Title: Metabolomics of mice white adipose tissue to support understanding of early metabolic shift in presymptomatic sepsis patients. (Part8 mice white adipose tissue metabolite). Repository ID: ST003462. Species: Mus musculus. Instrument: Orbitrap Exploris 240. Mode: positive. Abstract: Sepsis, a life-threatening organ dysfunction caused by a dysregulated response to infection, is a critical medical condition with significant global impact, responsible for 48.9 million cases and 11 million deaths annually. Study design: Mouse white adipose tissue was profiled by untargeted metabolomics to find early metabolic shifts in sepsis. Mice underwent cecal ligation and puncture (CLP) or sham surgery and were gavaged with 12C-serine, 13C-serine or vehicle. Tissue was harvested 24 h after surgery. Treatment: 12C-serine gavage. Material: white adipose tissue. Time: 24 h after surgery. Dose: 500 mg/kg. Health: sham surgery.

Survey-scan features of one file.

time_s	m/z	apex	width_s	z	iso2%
521	336.931	2.1e5	59	-	-
521	251.186	1.3e5	55	-	-
521	175.090	9.7e4	34	-	-
521	327.253	9.0e4	4	-	-
521	201.148	7.9e4	3	-	-
521	111.080	7.7e4	13	-	-
521	84.044	7.2e4	6	-	-
521	331.889	6.9e4	5	-	-
521	528.768	6.9e4	5	-	-
521	289.274	6.7e4	5	-	-
521	73.067	6.1e4	5	-	-
521	237.148	5.7e4	9	-	-
522	332.280	5.1e5	4	-	-
522	297.242	4.9e5	4	-	-
522	382.295	4.9e5	3	-	-
522	279.232	4.6e5	4	-	-
522	337.235	4.3e5	3	-	-
522	315.253	3.5e5	3	-	-
522	683.294	2.0e5	57	-	-
522	87.084	1.9e5	7	-	-
522	703.508	1.5e5	23	-	-
522	477.301	9.9e4	7	-	-
522	86.060	8.4e4	4	-	-
522	311.258	8.4e4	4	-	-
522	187.133	7.7e4	14	-	-
522	199.126	7.3e4	8	-	-
522	535.335	6.8e4	5	-	-
522	215.126	6.5e4	4	-	-
522	106.086	6.2e4	7	-	-
522	507.794	6.1e4	5	-	-
522	226.217	5.5e4	5	-	-
522	181.159	1.9e5	4	-	-
522	163.148	1.4e5	3	-	-
522	287.269	8.8e4	7	-	-
522	600.698	8.2e4	21	-	-
522	387.215	7.1e4	7	-	-
522	230.183	6.8e4	3	-	-
522	121.954	6.1e4	6	-	-
523	520.333	7.9e4	9	-	-
523	113.096	7.2e4	13	-	-
524	221.190	1.9e5	4	-	-
524	186.185	2.2e5	4	-	-
524	288.253	1.8e5	5	-	-
524	253.143	8.9e4	5	-	-
524	70.065	7.8e4	15	-	-
524	152.969	5.7e4	8	-	-
525	219.174	4.7e5	7	1	-
525	698.263	2.3e5	58	-	-
525	97.101	7.6e4	4	-	-
525	241.180	6.8e4	9	-	-
526	212.201	5.0e5	4	-	-
526	279.204	3.5e5	3	-	-
526	98.984	3.4e5	3	-	-
526	163.075	3.3e5	4	-	-
526	685.436	1.4e5	54	1	-
526	343.154	1.3e5	3	-	-
526	177.127	3.2e5	4	-	-
526	660.308	3.1e5	58	-	-
526	211.109	2.7e5	3	-	-
526	331.284	2.1e5	53	-	-
526	678.338	2.0e5	5	-	-
526	155.047	1.8e5	3	-	-
526	553.408	1.6e5	16	-	-
526	159.117	1.5e5	3	-	-
527	308.936	2.7e5	66	-	-
527	136.022	1.6e5	60	-	-
528	758.569	4.1e5	5	-	-
528	457.358	3.9e5	5	-	-
528	869.661	3.9e5	3	-	-
528	269.211	2.1e5	3	-	-
528	394.303	6.0e5	3	-	-
528	684.387	5.6e5	3	-	-
528	613.169	5.4e5	5	-	-
528	878.546	5.1e5	3	-	-
528	431.319	5.0e5	4	-	-
528	901.532	4.7e5	4	-	-
528	503.289	4.4e5	5	-	-
528	499.264	4.0e5	4	-	-
528	426.322	3.8e5	4	-	-
528	497.272	3.8e5	5	-	-
528	341.305	1.8e5	7	-	-
529	646.436	6.0e5	3	1	-
529	107.588	5.9e5	3	-	-
529	474.354	4.5e5	5	-	-
529	427.327	3.6e5	3	-	-
529	210.668	3.2e5	3	-	-
529	509.389	3.2e5	3	-	-
529	185.153	1.8e5	6	-	-
530	868.656	5.3e5	5	-	-
530	267.172	4.9e5	7	-	-
530	530.284	3.3e5	3	-	-
530	635.152	1.7e5	5	-	-
531	310.201	2.6e5	4	-	-
531	759.573	1.6e5	41	-	-
531	351.099	2.4e5	3	-	-
531	115.039	2.0e5	3	-	-
531	277.237	1.7e5	3	-	-
531	786.600	1.1e5	21	-	-
531	193.159	9.2e4	6	-	-
532	265.216	5.4e5	3	-	-
